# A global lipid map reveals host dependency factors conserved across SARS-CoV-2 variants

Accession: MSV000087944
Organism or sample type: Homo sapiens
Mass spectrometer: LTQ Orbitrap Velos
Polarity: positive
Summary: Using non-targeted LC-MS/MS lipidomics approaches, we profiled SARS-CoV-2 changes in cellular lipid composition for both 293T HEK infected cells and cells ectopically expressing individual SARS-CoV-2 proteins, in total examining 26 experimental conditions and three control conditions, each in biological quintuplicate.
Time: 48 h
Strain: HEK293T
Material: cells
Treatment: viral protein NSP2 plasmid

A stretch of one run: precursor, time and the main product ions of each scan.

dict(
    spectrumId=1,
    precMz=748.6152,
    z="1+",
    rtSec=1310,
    peak_list=[(183.9954, 100), (185.0183, 29), (186.0738, 13)]
)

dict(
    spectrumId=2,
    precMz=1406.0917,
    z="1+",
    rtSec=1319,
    peak_list=[(538.2266, 100), (740.7054, 4), (747.4246, 22), (1351.2198, 44)]
)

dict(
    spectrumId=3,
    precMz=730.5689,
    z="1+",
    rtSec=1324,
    peak_list=[(95.0860, 4), (97.1016, 3), (109.1019, 3), (121.1019, 4), (135.1173, 3), (150.1367, 2), (184.0743, 13), (265.2545, 2), (266.2582, 2), (292.3009, 8), (293.3051, 9), (294.3077, 5), (311.3157, 2), (339.2909, 60), (340.2944, 100), (341.2973, 59), (390.2776, 8), (391.2801, 10), (392.2848, 8), (712.5593, 2)]
)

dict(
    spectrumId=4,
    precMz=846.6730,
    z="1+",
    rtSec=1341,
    peak_list=[(661.6538, 100), (662.3729, 3), (705.6248, 89), (786.6927, 2), (788.6178, 84), (789.3044, 2)]
)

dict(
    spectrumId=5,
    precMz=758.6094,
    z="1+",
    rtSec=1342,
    peak_list=[(184.0451, 100), (504.4315, 7), (617.5715, 29), (698.5725, 14), (699.5797, 6)]
)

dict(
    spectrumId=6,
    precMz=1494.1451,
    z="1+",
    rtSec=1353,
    peak_list=[(446.4648, 9), (463.9296, 5), (586.9233, 5), (605.6018, 66), (606.6553, 100), (607.6376, 40), (733.5685, 4), (734.6985, 9), (746.6644, 39), (747.5256, 34), (748.6783, 25), (760.7661, 11), (769.5258, 5), (774.4138, 7), (786.6592, 14), (1209.5551, 7), (1435.4012, 3), (1450.0402, 14), (1475.9664, 4)]
)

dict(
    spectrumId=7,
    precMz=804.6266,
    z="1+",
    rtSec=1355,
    peak_list=[(184.0742, 100), (185.0778, 19), (186.0786, 5), (294.3164, 2), (392.2934, 3), (413.3069, 9), (605.5526, 9), (804.6363, 20)]
)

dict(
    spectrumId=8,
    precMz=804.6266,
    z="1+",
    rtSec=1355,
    peak_list=[(184.0125, 10), (185.0073, 2), (392.2640, 21), (413.2761, 11), (605.5454, 22), (745.0972, 5), (746.4075, 100), (786.5538, 3), (804.6373, 9)]
)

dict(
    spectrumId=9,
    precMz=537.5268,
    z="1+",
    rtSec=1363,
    peak_list=[(113.0891, 5), (125.1606, 2), (127.0258, 9), (141.1132, 10), (155.1684, 14), (169.2163, 8), (183.1912, 4), (193.2258, 2), (225.2256, 19), (257.2740, 5), (263.3215, 17), (281.2691, 100), (282.2743, 18), (297.2739, 20), (299.3445, 22), (477.3858, 2), (504.2634, 5), (519.4994, 12), (520.2336, 3)]
)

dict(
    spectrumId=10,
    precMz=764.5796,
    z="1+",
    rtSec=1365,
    peak_list=[(163.9910, 2), (184.0359, 4), (262.2250, 19), (386.3300, 3), (426.3005, 2), (583.9644, 3), (584.5851, 27), (586.6856, 4), (601.6083, 4), (602.6103, 11), (623.5558, 6), (641.5757, 5), (721.5208, 100), (745.6140, 2), (746.6475, 2)]
)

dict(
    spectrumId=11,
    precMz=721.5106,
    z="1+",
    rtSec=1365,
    peak_list=[(97.1018, 2), (100.9980, 2), (106.1013, 2), (109.1017, 2), (120.9669, 4), (133.8836, 2), (138.0476, 2), (184.0744, 100), (185.0778, 20), (255.7398, 2), (294.0915, 2), (416.9022, 2), (427.7198, 2), (623.5453, 4)]
)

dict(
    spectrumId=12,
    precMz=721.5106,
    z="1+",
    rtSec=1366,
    peak_list=[(184.0597, 100), (185.0672, 16), (341.6718, 5), (391.4831, 4), (435.3058, 4), (437.3386, 7), (441.3696, 5), (453.3823, 3), (455.5361, 3), (463.4099, 6), (467.3274, 3), (481.3503, 20), (497.4091, 3), (540.5308, 4), (565.7733, 5), (575.8365, 4), (578.0562, 3), (579.6034, 15), (580.6500, 29), (583.6323, 7), (595.3411, 3), (597.5718, 9), (601.6765, 38), (623.6399, 85), (639.3353, 3), (661.7244, 6), (663.6605, 6), (703.5796, 18)]
)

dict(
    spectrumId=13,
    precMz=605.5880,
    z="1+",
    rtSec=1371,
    peak_list=[(299.2946, 78), (300.2617, 3), (341.3660, 3), (346.4056, 65), (569.7142, 6), (570.6273, 100), (588.5624, 83), (589.2187, 2)]
)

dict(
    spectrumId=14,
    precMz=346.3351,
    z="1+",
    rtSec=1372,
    peak_list=[(81.0825, 11), (83.0906, 7), (93.0633, 6), (95.0758, 11), (96.1123, 7), (97.0929, 12), (98.1067, 8), (99.1051, 6), (107.0747, 6), (110.1212, 4), (111.0815, 8), (113.0970, 4), (114.1042, 4), (121.0984, 21), (123.1013, 5), (125.0841, 4), (135.0736, 24), (136.1114, 6), (139.1270, 5), (149.1111, 14), (150.0931, 4), (158.1726, 7), (163.1541, 7), (172.1932, 7), (253.3011, 11), (254.2870, 55), (271.3343, 16), (272.2955, 100)]
)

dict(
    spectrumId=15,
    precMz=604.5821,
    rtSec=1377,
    peak_list=[(264.3206, 100), (299.2778, 77), (344.4153, 3), (345.3933, 70), (361.3793, 2), (529.8652, 2), (568.6746, 9), (569.6349, 91), (574.5466, 7), (586.6224, 82), (587.5912, 82)]
)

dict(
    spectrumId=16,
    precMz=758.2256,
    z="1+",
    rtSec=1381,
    peak_list=[(91.0579, 10), (149.0458, 46), (167.0565, 27), (184.0746, 11), (221.0858, 28), (223.0653, 4), (225.0444, 31), (239.0965, 29), (281.0529, 35), (285.0115, 12), (295.1049, 3), (299.0636, 100), (341.0197, 22), (344.9785, 18), (355.0721, 38), (359.0306, 74), (400.9868, 2), (415.0392, 49), (418.9979, 3), (429.0912, 15), (475.0072, 6), (503.1114, 4)]
)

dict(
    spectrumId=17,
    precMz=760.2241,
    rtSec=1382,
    peak_list=[(149.0458, 13), (167.0563, 8), (184.0744, 100), (221.0856, 7), (225.0440, 9), (227.0401, 3), (239.0961, 7), (281.0527, 8), (282.0535, 3), (283.0505, 4), (299.0635, 26), (300.0641, 10), (301.0606, 13), (341.0185, 3), (343.0168, 3), (355.0723, 9), (356.0725, 5), (357.0699, 8), (359.0303, 13), (360.0311, 7), (361.0280, 12), (415.0389, 9), (416.0397, 5), (417.0371, 12), (429.0897, 4), (430.0935, 3), (431.0884, 7), (505.1107, 4)]
)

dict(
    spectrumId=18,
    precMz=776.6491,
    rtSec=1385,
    peak_list=[(183.9902, 100), (184.9826, 23), (186.0555, 7), (414.2573, 3), (635.4927, 5), (732.5277, 3), (733.4757, 30)]
)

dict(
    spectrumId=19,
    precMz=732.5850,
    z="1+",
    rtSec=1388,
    peak_list=[(184.0508, 3), (267.2814, 3), (339.2678, 3), (340.3129, 5), (364.2877, 67), (365.2835, 100), (366.2851, 48), (367.3362, 20), (368.3465, 38), (369.3333, 27), (392.3033, 10), (393.3192, 15), (394.2895, 10), (591.5583, 3), (713.8348, 5), (714.6201, 38)]
)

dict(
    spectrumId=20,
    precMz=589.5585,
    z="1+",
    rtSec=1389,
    peak_list=[(93.0703, 25), (95.0860, 60), (97.0653, 34), (97.1017, 40), (107.0861, 23), (109.1017, 38), (111.0808, 8), (111.1173, 15), (121.1017, 42), (123.1177, 18), (125.0967, 4), (135.1175, 37), (137.1333, 6), (149.1331, 19), (163.1489, 5), (165.1642, 4), (177.1642, 5), (219.2119, 4), (237.2223, 4), (247.2435, 4), (265.2541, 6), (275.2750, 4), (279.2697, 100), (293.2848, 8), (307.3011, 40), (322.3120, 4), (571.5499, 15), (589.5648, 52)]
)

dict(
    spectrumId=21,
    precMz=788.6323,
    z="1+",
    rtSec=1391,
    peak_list=[(184.0391, 14), (364.2585, 3), (392.3128, 6), (589.5979, 5), (647.6422, 4), (728.9089, 4), (730.4747, 100), (731.1156, 89)]
)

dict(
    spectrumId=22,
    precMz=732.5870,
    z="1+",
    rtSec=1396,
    peak_list=[(339.3624, 6), (340.3414, 8), (341.3250, 4), (364.3213, 4), (365.3210, 6), (366.3098, 3), (368.3516, 2), (392.3468, 19), (393.3727, 30), (394.3462, 17), (591.6089, 100), (714.6298, 10)]
)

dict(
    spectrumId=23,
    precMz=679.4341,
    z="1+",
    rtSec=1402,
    peak_list=[(511.3056, 8), (566.1823, 5), (567.2249, 54), (622.3128, 17), (623.3294, 100), (647.6108, 2), (660.8397, 3), (661.7008, 10), (662.4897, 34)]
)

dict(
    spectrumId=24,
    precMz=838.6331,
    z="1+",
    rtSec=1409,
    peak_list=[(146.9826, 100), (467.2560, 4), (633.5851, 44), (652.6021, 2), (653.6074, 8), (654.6107, 23), (655.5638, 65), (778.6036, 10), (779.5587, 24), (838.6355, 10)]
)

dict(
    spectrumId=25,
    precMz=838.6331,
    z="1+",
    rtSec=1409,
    peak_list=[(655.6399, 17), (777.8911, 8), (778.8454, 50), (779.8802, 100)]
)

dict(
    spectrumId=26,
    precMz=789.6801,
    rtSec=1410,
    peak_list=[(184.0273, 100), (185.0109, 26), (186.0157, 9), (770.7530, 4), (771.6516, 17)]
)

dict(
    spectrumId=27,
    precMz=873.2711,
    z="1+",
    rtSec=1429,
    peak_list=[(309.1614, 3), (688.8880, 2), (731.6537, 94), (732.7108, 51), (749.7082, 8), (750.7182, 4), (787.6178, 3), (788.6558, 25), (790.6899, 25), (791.7745, 19), (805.7161, 3), (810.8257, 3), (812.6421, 9), (813.6700, 39), (814.6616, 35), (815.7071, 20), (826.7068, 2), (828.0792, 7), (829.6165, 100), (830.6342, 45), (854.7463, 6), (855.7999, 10), (856.6373, 3)]
)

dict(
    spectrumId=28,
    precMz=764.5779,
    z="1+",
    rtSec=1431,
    peak_list=[(102.1282, 100), (146.9826, 25), (184.0742, 35), (185.0781, 11), (211.1183, 6), (219.9219, 7), (243.9582, 6), (262.7356, 7), (270.9551, 6), (318.3403, 8), (463.7533, 6), (502.9956, 7), (601.9124, 6), (621.3879, 8), (640.6002, 44), (746.5485, 19)]
)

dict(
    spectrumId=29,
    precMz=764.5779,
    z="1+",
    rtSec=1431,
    peak_list=[(184.0311, 24), (348.2118, 5), (479.5222, 5), (491.4203, 8), (579.6682, 5), (617.6789, 10), (618.7190, 32), (621.6008, 5), (622.4701, 6), (623.6622, 52), (639.6537, 28), (640.6835, 100), (641.3297, 9), (643.5967, 4), (644.6502, 12), (663.5757, 13), (665.8207, 6), (666.7653, 8), (668.6227, 5), (674.7418, 4), (682.8307, 4), (704.6483, 12), (705.4785, 6), (708.4474, 4), (721.6133, 8), (729.5977, 4), (745.5584, 48), (746.6691, 66)]
)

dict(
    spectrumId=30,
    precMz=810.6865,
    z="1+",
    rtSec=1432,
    peak_list=[(100.0979, 4), (109.1019, 5), (119.0308, 5), (120.9665, 15), (133.0869, 12), (146.9826, 100), (164.0092, 29), (177.1130, 4), (184.0747, 48), (207.9996, 12), (247.2070, 8), (250.2535, 5), (262.2548, 39), (264.2710, 9), (280.2647, 7), (291.2334, 11), (316.7704, 4), (447.4691, 4), (506.0953, 5), (605.5447, 24), (626.5863, 10), (627.5295, 26), (627.6098, 55), (630.6241, 7), (647.6002, 25), (669.5834, 29), (751.5774, 44), (767.5717, 5)]
)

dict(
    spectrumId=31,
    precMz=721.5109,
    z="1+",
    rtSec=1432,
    peak_list=[(114.1104, 5), (184.0746, 100), (185.0786, 9), (189.1455, 5), (192.0235, 5), (197.1100, 5), (198.1605, 5), (203.7740, 5), (224.9799, 5), (341.9372, 5), (451.0458, 6), (467.1937, 7), (539.1136, 5), (540.1207, 5), (548.3783, 6), (557.9567, 5), (637.9589, 6), (649.4609, 6), (650.0694, 6)]
)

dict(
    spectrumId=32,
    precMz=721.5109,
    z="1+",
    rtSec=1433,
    peak_list=[(184.0415, 100), (185.0955, 7), (211.2106, 6), (306.2932, 6), (426.4087, 6), (428.9205, 6), (436.6606, 16), (437.3205, 21), (463.2990, 10), (551.8953, 6), (574.7034, 8), (579.6853, 18), (580.6968, 53), (597.6387, 25), (618.6534, 6), (623.6919, 32), (625.6958, 10), (633.5629, 10), (639.4318, 12), (647.6327, 8), (661.5865, 15), (662.6024, 6), (663.5658, 15), (675.6730, 10), (676.7004, 10), (702.6667, 18), (703.3685, 28), (704.0051, 23)]
)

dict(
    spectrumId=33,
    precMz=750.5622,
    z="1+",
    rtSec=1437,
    peak_list=[(183.9988, 19), (185.0776, 11), (338.2859, 5), (361.1859, 5), (364.2630, 15), (387.2905, 8), (390.2949, 10), (439.3704, 4), (521.3491, 8), (565.6508, 5), (605.4964, 7), (607.4169, 9), (609.7125, 11), (625.4730, 6), (626.6005, 100), (629.4594, 12), (630.5753, 10), (652.4703, 24), (663.4340, 37), (667.8671, 5), (668.5042, 5), (689.8257, 5), (690.5815, 21), (692.5311, 24), (707.5004, 29), (731.4700, 8), (732.6921, 24), (733.6049, 5)]
)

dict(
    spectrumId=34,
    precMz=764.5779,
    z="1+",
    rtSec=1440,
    peak_list=[(102.1282, 5), (146.9825, 28), (600.6086, 4), (640.6035, 100)]
)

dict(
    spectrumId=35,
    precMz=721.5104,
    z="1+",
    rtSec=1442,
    peak_list=[(184.0118, 100), (185.1092, 8), (338.3407, 10), (366.3842, 20), (377.4042, 8), (398.4053, 7), (410.4755, 8), (437.3701, 18), (439.4594, 13), (464.3166, 24), (465.3414, 15), (520.5825, 9), (573.3782, 13), (580.5688, 7), (597.5767, 21), (623.5652, 43), (639.5459, 21), (647.4268, 9), (653.1301, 9), (661.5270, 25), (663.4540, 23), (665.4305, 8), (675.6362, 20), (689.5522, 12), (702.7031, 28), (703.5857, 53), (704.4340, 11), (712.2566, 9)]
)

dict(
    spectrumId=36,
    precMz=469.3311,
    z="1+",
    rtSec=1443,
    peak_list=[(138.0467, 2), (171.1249, 6), (212.8042, 2), (265.1860, 2), (329.2144, 100), (333.7660, 2), (342.0822, 2), (348.6542, 3), (384.2697, 4), (387.2310, 13), (401.2856, 3), (409.3845, 7), (410.4048, 6), (411.2457, 12), (435.3487, 3), (451.4431, 16), (452.3755, 7), (461.0713, 6)]
)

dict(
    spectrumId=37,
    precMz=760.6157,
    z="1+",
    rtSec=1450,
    peak_list=[(183.9982, 42), (266.3105, 4), (294.2999, 3), (339.2524, 5), (340.2885, 9), (341.3271, 7), (364.2216, 48), (365.2476, 61), (366.2255, 28), (367.2651, 18), (368.2927, 32), (369.2786, 23), (390.2766, 4), (391.2424, 8), (392.3013, 70), (393.2927, 100), (394.2799, 54), (395.3317, 16), (396.3105, 29), (397.3245, 17), (420.3221, 20), (421.3039, 35), (422.3149, 23), (619.5569, 82), (701.6112, 3), (740.9257, 2), (741.6138, 8), (742.5804, 68)]
)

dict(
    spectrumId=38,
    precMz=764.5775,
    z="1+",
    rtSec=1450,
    peak_list=[(378.3069, 2), (441.2380, 3), (442.1729, 3), (497.2094, 6), (498.2809, 5), (523.3300, 4), (524.3309, 2), (579.6201, 2), (617.5289, 5), (618.5333, 6), (619.6603, 3), (623.5807, 6), (639.5651, 4), (640.5848, 100), (643.5828, 10), (644.6008, 16), (663.2567, 5), (665.6045, 14), (666.5605, 30), (682.4463, 3), (704.3056, 3), (705.2850, 2), (720.4997, 3), (721.5273, 20), (735.5053, 3), (745.5355, 13), (746.5273, 32), (747.4235, 3)]
)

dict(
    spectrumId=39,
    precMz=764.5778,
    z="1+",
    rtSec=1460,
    peak_list=[(183.9873, 5), (308.3045, 8), (387.4166, 8), (495.3396, 36), (496.3633, 25), (497.5532, 9), (498.5526, 7), (579.6181, 5), (619.6496, 6), (620.5889, 17), (621.7562, 17), (622.5285, 5), (623.6790, 32), (626.6487, 6), (640.5797, 68), (643.5450, 24), (644.5788, 67), (663.4655, 20), (665.6136, 25), (666.6554, 89), (679.4102, 5), (682.4941, 5), (704.7365, 6), (706.0237, 6), (721.5898, 12), (745.6047, 47), (746.5479, 100), (747.4769, 13)]
)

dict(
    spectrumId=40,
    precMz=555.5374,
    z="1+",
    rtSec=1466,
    peak_list=[(193.0005, 7), (269.2719, 100), (270.1745, 16), (270.8196, 7), (281.1942, 8), (287.3088, 54), (288.3302, 21), (291.2493, 7), (294.3662, 6), (295.3437, 9), (298.2108, 9), (299.3112, 7), (312.2455, 16), (314.0968, 14), (342.2326, 10), (365.2492, 6), (401.4055, 4), (404.2984, 8), (411.3445, 19), (470.4085, 14), (473.1385, 7), (481.2895, 16), (519.5913, 5), (520.5317, 5), (523.6059, 5), (525.3696, 5), (537.5682, 97), (538.5623, 54)]
)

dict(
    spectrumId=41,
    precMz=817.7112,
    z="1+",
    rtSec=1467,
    peak_list=[(184.0175, 100), (185.0491, 19), (186.0294, 5), (798.7229, 16), (799.7691, 18)]
)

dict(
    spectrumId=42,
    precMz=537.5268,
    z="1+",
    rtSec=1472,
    peak_list=[(113.1350, 12), (125.1648, 3), (127.0885, 17), (137.1570, 5), (141.1727, 19), (151.1304, 3), (165.1591, 3), (169.1594, 15), (179.2077, 5), (183.2012, 10), (207.2591, 3), (211.2162, 2), (225.2520, 29), (239.1584, 18), (257.3158, 11), (263.2354, 33), (281.1944, 100), (282.2125, 5), (297.3606, 40), (299.3205, 7), (309.2567, 4), (396.4083, 2), (504.2502, 2), (519.7573, 8)]
)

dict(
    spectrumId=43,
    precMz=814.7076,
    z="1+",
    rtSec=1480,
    peak_list=[(124.9993, 2), (184.0744, 100), (185.0778, 6), (207.9996, 4), (251.9666, 3), (252.1452, 2), (264.2702, 17), (265.2729, 14), (266.2767, 4), (282.2812, 3), (441.1347, 2), (572.7318, 2), (796.5935, 3)]
)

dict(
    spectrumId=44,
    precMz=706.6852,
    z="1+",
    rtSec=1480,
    peak_list=[(181.8937, 5), (184.0744, 94), (185.8993, 5), (199.1351, 5), (207.8861, 7), (247.9903, 6), (324.0092, 6), (327.0787, 23), (328.0818, 15), (386.2980, 6), (428.1743, 6), (453.2222, 31), (454.2234, 58), (518.1893, 7), (576.5836, 6), (579.3611, 27), (580.3665, 100), (647.4860, 10), (686.4674, 6), (687.1887, 8)]
)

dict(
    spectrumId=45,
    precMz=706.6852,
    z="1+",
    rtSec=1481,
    peak_list=[(184.0579, 10), (357.4109, 4), (453.2529, 4), (454.3157, 13), (579.3998, 31), (580.4086, 100), (581.3906, 4), (630.8156, 4), (646.7095, 5), (648.5765, 4), (675.7740, 9), (688.6572, 8)]
)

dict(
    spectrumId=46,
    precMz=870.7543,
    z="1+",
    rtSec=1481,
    peak_list=[(183.9954, 25), (632.5891, 17), (650.4927, 9), (794.5804, 100), (810.6390, 5), (811.8576, 12), (812.6276, 35)]
)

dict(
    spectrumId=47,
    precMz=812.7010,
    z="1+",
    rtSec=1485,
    peak_list=[(95.0865, 6), (117.8947, 5), (120.9670, 28), (121.0554, 4), (146.9835, 15), (164.0094, 28), (184.0747, 39), (192.0942, 5), (197.9172, 5), (207.9993, 100), (251.3130, 7), (264.2697, 24), (275.0323, 5), (324.0002, 5), (455.4315, 6), (506.3840, 6), (605.5552, 32), (649.6151, 31), (671.6046, 17), (742.2878, 5), (745.3206, 8), (769.5839, 10)]
)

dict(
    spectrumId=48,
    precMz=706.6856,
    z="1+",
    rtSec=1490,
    peak_list=[(116.1061, 5), (149.9500, 5), (156.9856, 5), (184.0745, 100), (190.8687, 5), (272.9717, 6), (323.9757, 5), (327.0791, 6), (327.1097, 5), (329.9998, 6), (330.3420, 5), (346.6809, 6), (355.9802, 6), (356.3519, 6), (356.7395, 5), (419.2355, 5), (428.2573, 5), (453.2238, 6), (454.2238, 12), (580.3651, 42), (595.7565, 6), (667.9349, 7)]
)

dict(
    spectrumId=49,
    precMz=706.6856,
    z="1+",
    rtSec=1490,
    peak_list=[(184.1482, 21), (356.4373, 5), (357.3502, 4), (417.3532, 2), (453.3259, 6), (454.3271, 9), (579.4173, 21), (580.4092, 100), (600.2885, 2), (621.9410, 3), (624.6672, 6), (630.6155, 4), (631.7444, 4), (646.5083, 8), (648.5341, 4), (675.7506, 37), (681.6190, 3), (688.7134, 35), (689.6500, 5)]
)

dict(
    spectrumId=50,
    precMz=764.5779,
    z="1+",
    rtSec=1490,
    peak_list=[(90.0797, 7), (100.0019, 10), (102.1283, 100), (144.1124, 6), (145.1052, 6), (156.9793, 5), (182.1815, 5), (184.0740, 17), (287.7507, 6), (333.1228, 6), (370.6677, 5), (433.2427, 7), (456.0894, 6), (716.4112, 6), (746.5443, 43), (753.3913, 6)]
)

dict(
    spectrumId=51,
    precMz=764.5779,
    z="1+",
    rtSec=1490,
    peak_list=[(184.0011, 5), (425.4426, 4), (426.4363, 5), (493.4601, 3), (495.5607, 3), (509.2126, 2), (510.1846, 3), (566.0803, 3), (577.6602, 2), (607.0364, 2), (623.6041, 6), (624.3217, 3), (638.5088, 3), (640.6833, 5), (663.6561, 8), (679.5222, 3), (696.5255, 4), (704.4954, 3), (705.4431, 5), (706.6303, 3), (721.5883, 3), (729.5872, 4), (745.5745, 41), (746.5467, 100), (747.7136, 8), (748.5963, 6)]
)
